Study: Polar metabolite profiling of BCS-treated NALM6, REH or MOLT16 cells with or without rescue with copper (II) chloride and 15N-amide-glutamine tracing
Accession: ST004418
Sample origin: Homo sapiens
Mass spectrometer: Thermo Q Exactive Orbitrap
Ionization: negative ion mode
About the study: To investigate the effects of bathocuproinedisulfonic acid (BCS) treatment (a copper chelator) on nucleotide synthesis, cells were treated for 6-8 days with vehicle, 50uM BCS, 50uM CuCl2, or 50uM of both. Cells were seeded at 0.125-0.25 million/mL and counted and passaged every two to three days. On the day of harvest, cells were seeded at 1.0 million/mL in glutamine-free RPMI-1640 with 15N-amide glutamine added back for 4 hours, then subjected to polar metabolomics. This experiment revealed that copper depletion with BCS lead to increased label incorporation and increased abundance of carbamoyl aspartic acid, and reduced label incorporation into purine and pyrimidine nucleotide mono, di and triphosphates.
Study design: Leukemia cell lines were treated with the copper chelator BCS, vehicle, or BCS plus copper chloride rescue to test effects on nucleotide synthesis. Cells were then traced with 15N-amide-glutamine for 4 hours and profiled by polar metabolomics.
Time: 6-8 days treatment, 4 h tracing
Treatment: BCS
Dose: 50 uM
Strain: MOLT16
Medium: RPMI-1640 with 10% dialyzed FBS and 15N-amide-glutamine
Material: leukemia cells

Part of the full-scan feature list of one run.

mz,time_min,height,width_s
719.096,19.12,3.0e5,6
732.428,19.12,3.0e5,6
73.978,19.12,2.8e5,14
417.862,19.12,2.7e5,12
101.990,19.12,2.3e5,19
646.789,19.12,2.3e5,4
335.057,19.12,2.3e5,25
673.796,19.12,2.2e5,19
268.940,19.12,2.2e5,20
394.852,19.12,2.2e5,22
82.087,19.12,2.0e5,6
527.332,19.12,2.0e5,20
313.918,19.12,1.8e5,10
73.978,19.12,1.8e5,14
254.929,19.12,1.7e5,12
478.858,19.12,1.6e5,32
384.876,19.12,1.4e5,16
309.952,19.14,2.2e6,24
375.923,19.14,5.3e5,22
692.783,19.14,3.1e5,16
372.894,19.14,2.3e5,18
567.832,19.14,1.8e5,6
270.943,19.14,2.0e6,26
82.975,19.14,1.6e6,14
838.057,19.14,1.2e6,39
873.379,19.14,9.8e5,35
613.299,19.14,8.9e5,19
482.872,19.14,8.5e5,23
190.956,19.14,8.5e5,28
296.919,19.14,7.1e5,23
334.917,19.14,7.0e5,22
91.640,19.14,6.0e5,14
185.977,19.14,5.7e5,28
825.228,19.14,5.7e5,20
944.021,19.14,5.1e5,25
226.019,19.14,5.0e5,51
548.831,19.14,4.9e5,21
334.733,19.14,2.7e5,9
225.970,19.14,2.6e5,23
76.200,19.14,2.5e5,10
387.879,19.14,2.3e5,12
200.959,19.14,2.2e5,38
388.888,19.14,1.7e5,10
498.820,19.14,1.5e5,22
666.783,19.16,7.6e5,10
614.802,19.16,5.8e5,23
580.313,19.16,5.1e5,17
908.708,19.17,1.9e6,23
758.754,19.17,1.2e6,22
983.673,19.17,1.1e6,19
633.296,19.17,1.0e6,20
754.083,19.17,9.9e5,30
767.414,19.17,8.5e5,29
696.771,19.17,7.1e5,14
826.732,19.17,6.4e5,19
400.654,19.17,2.9e5,9
408.884,19.17,2.8e5,4
246.943,19.17,2.7e5,16
874.047,19.17,2.7e5,9
697.106,19.17,2.2e5,9
100.219,19.17,2.0e5,23
401.088,19.17,1.8e5,4
335.064,19.19,1.8e5,3
348.889,19.19,1.3e6,24
442.866,19.19,1.3e6,24
480.854,19.19,1.3e6,23
772.246,19.19,7.8e5,20
190.945,19.19,7.8e5,32
134.975,19.19,7.1e5,32
167.962,19.19,5.3e5,36
845.225,19.19,5.0e5,17
878.210,19.19,5.0e5,10
228.948,19.19,4.3e5,10
188.950,19.19,3.8e5,6
228.917,19.19,3.7e5,5
898.707,19.19,3.4e5,7
243.980,19.19,3.2e5,10
229.028,19.19,3.1e5,6
931.191,19.19,2.7e5,6
454.853,19.19,2.3e5,12
70.313,19.19,2.0e5,7
489.854,19.19,1.7e5,6
386.882,19.19,1.5e5,17
667.285,19.21,1.5e5,6
123.972,19.22,7.1e5,36
150.964,19.22,2.8e5,23
944.355,19.22,2.5e5,7
588.837,19.22,2.4e5,20
838.392,19.22,2.3e5,6
402.373,19.22,2.1e5,11
438.866,19.22,1.7e5,29
434.856,19.22,1.4e5,23
335.398,19.24,1.9e5,21
720.768,19.24,1.9e5,7
101.990,19.24,1.9e5,22
115.078,19.24,1.8e5,9
268.940,19.24,1.8e5,7
310.955,19.24,1.7e5,15
408.856,19.24,1.5e5,7
367.906,19.24,1.5e5,6
122.965,19.27,4.4e5,17
266.930,19.27,3.1e5,25
401.082,19.27,2.2e5,9
590.816,19.27,1.9e5,22
860.716,19.27,1.9e5,23
294.926,19.27,1.6e5,9
162.955,19.29,9.8e5,9
334.918,19.29,4.6e5,9
754.418,19.29,2.4e5,9
182.924,19.29,2.1e5,12
866.718,19.29,2.0e5,9
102.991,19.29,1.8e5,6
333.899,19.29,1.5e5,6
334.739,19.31,1.5e5,9
162.908,19.31,3.9e5,7
966.012,19.31,3.4e5,19
122.974,19.31,3.4e5,16
122.933,19.31,2.1e5,18
979.343,19.31,1.7e5,21
180.960,19.31,1.6e5,27
211.954,19.31,1.5e5,6
228.843,19.33,3.1e5,9
294.772,19.33,1.6e5,9
825.395,19.34,2.0e5,16
334.733,19.34,1.7e5,4
140.935,19.34,1.4e5,10
162.955,19.36,6.1e5,10
896.037,19.36,1.4e5,12
228.944,19.39,5.4e5,7
162.955,19.39,4.5e5,9
229.025,19.39,2.9e5,6
228.838,19.39,1.6e5,4
860.382,19.41,2.4e5,7
931.025,19.41,1.5e5,13
931.192,19.43,1.9e5,18
790.073,19.43,1.8e5,10
162.972,19.43,1.7e5,19
228.917,19.45,1.4e5,4
944.357,19.46,1.6e5,7
789.739,19.48,2.2e5,19
838.392,19.48,2.1e5,13
162.955,19.51,3.2e5,6
825.062,19.51,2.2e5,19
895.703,19.51,1.8e5,10
767.748,19.53,1.6e5,10
830.051,19.58,1.6e5,9
808.060,19.61,1.8e5,7
794.729,19.61,1.8e5,7
843.382,19.61,1.6e5,9
759.407,19.61,1.6e5,6
878.706,19.61,1.4e5,13
799.728,19.63,2.6e5,10
852.710,19.63,2.5e5,10
832.713,19.63,2.3e5,10
587.799,19.63,2.0e5,10
885.695,19.63,2.0e5,9
905.692,19.63,1.8e5,9
693.763,19.65,3.1e5,10
673.767,19.66,4.5e5,8
726.749,19.66,3.9e5,7
620.785,19.66,3.9e5,9
746.746,19.66,3.3e5,10
567.802,19.66,3.1e5,8
779.731,19.66,3.0e5,9
99.009,19.66,3.0e5,28
640.781,19.68,3.3e5,10
408.856,19.68,7.4e5,9
355.874,19.68,5.0e5,10
840.700,19.68,4.8e5,9
375.870,19.68,4.7e5,11
946.665,19.68,3.0e5,9
754.732,19.68,2.4e5,8
595.786,19.68,2.0e5,6
787.717,19.68,1.7e5,8
807.715,19.68,1.5e5,6
628.772,19.70,5.4e5,9
681.754,19.70,2.5e5,7
648.768,19.70,2.3e5,8
456.835,19.71,8.2e5,11
522.807,19.71,5.0e5,11
734.736,19.71,3.8e5,9
562.800,19.71,3.2e5,11
701.750,19.71,2.1e5,8
689.741,19.71,1.6e5,6
709.736,19.71,1.4e5,6
762.719,19.71,1.4e5,6
603.773,19.73,1.5e5,6
416.843,19.73,1.7e6,12
856.674,19.73,2.7e5,9
750.710,19.73,2.6e5,8
636.759,19.73,2.2e5,6
383.857,19.73,2.1e5,8
962.639,19.73,2.0e5,8
656.755,19.73,1.7e5,6
742.721,19.73,1.6e5,6
284.899,19.73,1.4e5,12
310.878,19.75,1.8e6,15
350.871,19.75,1.5e6,13
644.746,19.75,3.4e5,8
697.728,19.75,1.6e5,6
363.861,19.76,3.0e5,9
578.774,19.76,2.3e5,9
872.648,19.76,1.8e5,8
591.764,19.76,1.4e5,5
538.781,19.78,4.0e5,9
424.830,19.78,2.9e5,9
472.809,19.78,5.4e5,11
766.684,19.78,1.9e5,8
371.847,19.78,1.7e5,8
594.748,19.78,1.7e5,10
888.623,19.78,1.6e5,8
432.817,19.80,1.1e6,11
660.720,19.80,2.4e5,9
366.845,19.81,1.0e6,14
782.658,19.81,1.7e5,9
368.843,19.81,1.4e5,13
488.783,19.83,4.0e5,14
554.755,19.83,3.3e5,11
676.694,19.83,2.0e5,9
440.804,19.83,1.7e5,10
